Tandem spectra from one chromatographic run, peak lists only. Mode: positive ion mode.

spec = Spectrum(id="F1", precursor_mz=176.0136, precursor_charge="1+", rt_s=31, ions=[(125.0028, 100), (106.9924, 68), (97.0081, 36), (158.0029, 31), (176.0135, 11), (78.9977, 9), (148.0185, 4)])

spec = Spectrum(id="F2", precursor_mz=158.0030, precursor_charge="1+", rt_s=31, ions=[(106.9923, 100), (125.0026, 100), (97.0080, 60), (78.9976, 27), (158.0027, 3)])

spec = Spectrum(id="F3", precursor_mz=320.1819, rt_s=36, ions=[(320.1863, 100), (303.1559, 11), (302.1721, 10), (139.0869, 9), (193.0981, 9), (84.0453, 8), (194.0817, 7), (110.0607, 6), (128.0711, 6), (82.0658, 6), (177.0661, 6), (156.9549, 6), (126.0556, 5), (138.0554, 5), (134.0603, 5), (98.0607, 5), (288.1561, 5), (104.1076, 4), (97.0767, 4), (83.0610, 4), (152.0708, 4), (168.0659, 4), (151.0872, 4), (270.1459, 4), (111.0445, 4), (302.1413, 4), (252.1341, 4), (179.0816, 4)])

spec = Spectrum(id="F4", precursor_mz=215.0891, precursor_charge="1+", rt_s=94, ions=[(215.0891, 100), (123.0809, 9), (151.0757, 9), (95.0498, 8), (109.0653, 8), (137.0603, 7), (201.0031, 6), (179.0705, 6), (155.0704, 5), (197.0805, 5), (79.0547, 4), (187.1083, 4), (170.0815, 4), (169.0862, 4), (81.0705, 4), (123.0444, 4), (114.0555, 4), (153.0184, 4), (105.0703, 4), (84.0450, 4), (102.0555, 4), (183.1211, 4), (86.0970, 3), (92.9976, 3), (95.0860, 3), (197.1303, 3), (141.0547, 3), (111.0444, 3)])

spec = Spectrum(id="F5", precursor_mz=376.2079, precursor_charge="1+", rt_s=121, ions=[(341.0864, 100), (323.1130, 92), (318.1545, 90), (344.1832, 71), (295.0813, 66), (358.1346, 65), (305.1033, 65), (341.1233, 62), (242.1506, 60), (110.0607, 56), (323.0760, 55), (313.0925, 55), (202.1077, 53), (268.1185, 51), (317.1711, 50), (249.0764, 48), (286.1284, 48), (277.1077, 47), (98.0609, 46), (194.0816, 45), (82.0659, 44), (128.0710, 42), (125.0602, 40), (152.0710, 40), (142.0866, 37), (124.0761, 36), (295.1169, 35), (109.0766, 34)])

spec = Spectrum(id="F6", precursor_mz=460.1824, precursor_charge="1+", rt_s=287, ions=[(365.1237, 100), (425.1389, 97), (393.1157, 93), (347.1131, 91), (319.1184, 85), (407.1270, 84), (379.1388, 73), (361.1292, 63), (333.0970, 62), (301.1078, 59), (411.1254, 58), (397.1502, 55), (305.1028, 54), (287.0921, 54), (259.0973, 53), (329.1025, 51), (460.1781, 51), (217.0861, 51), (231.1016, 50), (273.1129, 50), (333.1342, 50), (375.1041, 50), (407.1729, 48), (337.1292, 45), (243.1022, 42), (213.0921, 41), (347.1502, 41), (329.1397, 41)])

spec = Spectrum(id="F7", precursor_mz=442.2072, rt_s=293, ions=[(407.1340, 100), (169.0498, 89), (347.1129, 73), (187.0604, 68), (425.1367, 68), (361.1283, 67), (407.1730, 65), (379.1372, 64), (393.1149, 60), (375.1075, 60), (389.1609, 60), (99.0445, 58), (301.1079, 53), (329.1392, 52), (343.1550, 52), (361.1662, 48), (389.1218, 48), (127.0392, 46), (155.0339, 46), (141.0548, 45), (315.1234, 44), (133.0497, 40), (301.1437, 37), (329.1022, 37), (375.1462, 36), (227.1074, 35), (213.0922, 35), (347.1505, 35)])

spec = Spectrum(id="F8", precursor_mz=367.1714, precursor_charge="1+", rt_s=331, ions=[(367.1712, 100), (173.1327, 12), (331.1938, 12), (123.1171, 10), (81.0705, 9), (129.0736, 9), (107.0860, 7), (289.1075, 7), (93.0704, 7), (95.0861, 7), (165.0501, 6), (349.1654, 6), (121.0650, 5), (335.1188, 5), (187.1483, 5), (177.0911, 5), (135.0806, 5), (271.1330, 5), (145.1013, 5), (131.0856, 5), (229.0856, 5), (201.0911, 5), (243.1017, 5), (261.1111, 5), (335.1589, 5), (157.1012, 4), (173.0964, 4), (95.0497, 4)])

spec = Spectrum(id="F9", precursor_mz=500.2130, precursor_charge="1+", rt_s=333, ions=[(433.1555, 100), (387.1451, 83), (500.2178, 76), (327.1231, 73), (447.1617, 65), (341.1390, 61), (355.1177, 59), (465.1836, 58), (373.1289, 58), (415.1355, 58), (419.1773, 57), (405.1603, 56), (309.1122, 53), (405.1086, 52), (299.1279, 51), (313.1071, 48), (451.1713, 48), (345.1340, 48), (239.1072, 47), (401.1618, 46), (483.1974, 46), (359.1508, 45), (271.0970, 44), (369.1338, 43), (359.1117, 42), (281.1176, 42), (215.1071, 42), (285.1124, 41)])

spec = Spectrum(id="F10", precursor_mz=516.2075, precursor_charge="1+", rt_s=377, ions=[(421.1460, 100), (449.1445, 98), (343.1190, 91), (389.1199, 89), (403.1346, 74), (467.1520, 69), (481.1655, 69), (329.1028, 68), (311.0925, 64), (407.1295, 63), (361.1290, 63), (371.1097, 62), (273.1135, 62), (357.0971, 57), (301.1086, 56), (297.1133, 54), (167.0710, 54), (315.1238, 54), (431.1333, 53), (329.1397, 53), (299.1288, 51), (153.0548, 50), (217.0857, 50), (243.1018, 50), (439.1580, 50), (375.1464, 50), (347.1133, 49), (215.1073, 49)])

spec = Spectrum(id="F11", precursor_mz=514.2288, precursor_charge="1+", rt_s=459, ions=[(465.1773, 100), (419.1702, 91), (387.1423, 82), (327.1225, 68), (433.1443, 63), (447.1555, 63), (405.1541, 60), (341.1378, 58), (359.1488, 57), (355.1172, 53), (299.1281, 53), (401.1579, 52), (313.1437, 47), (373.1265, 46), (437.1865, 46), (345.1338, 45), (369.1293, 45), (285.1125, 45), (415.1300, 45), (313.1068, 43), (215.1067, 42), (167.0708, 41), (141.0547, 41), (231.1016, 40), (429.1997, 40), (317.1380, 39), (309.1121, 39), (229.1219, 39)])

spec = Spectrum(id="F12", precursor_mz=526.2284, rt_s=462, ions=[(431.1662, 100), (477.1709, 79), (399.1385, 78), (459.1528, 77), (417.1515, 75), (371.1484, 71), (494.3222, 68), (95.0497, 67), (339.1226, 62), (109.0652, 62), (311.1276, 60), (297.1125, 60), (293.1166, 60), (93.0704, 59), (231.1015, 59), (110.0718, 59), (119.0858, 59), (283.1332, 58), (135.0804, 58), (353.1413, 57), (491.2308, 56), (81.0708, 56), (215.1073, 56), (107.0861, 55), (353.1727, 54), (265.1232, 53), (357.1330, 53), (105.0703, 53)])

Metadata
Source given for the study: environmental samples
Mass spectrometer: Q Exactive
Preparation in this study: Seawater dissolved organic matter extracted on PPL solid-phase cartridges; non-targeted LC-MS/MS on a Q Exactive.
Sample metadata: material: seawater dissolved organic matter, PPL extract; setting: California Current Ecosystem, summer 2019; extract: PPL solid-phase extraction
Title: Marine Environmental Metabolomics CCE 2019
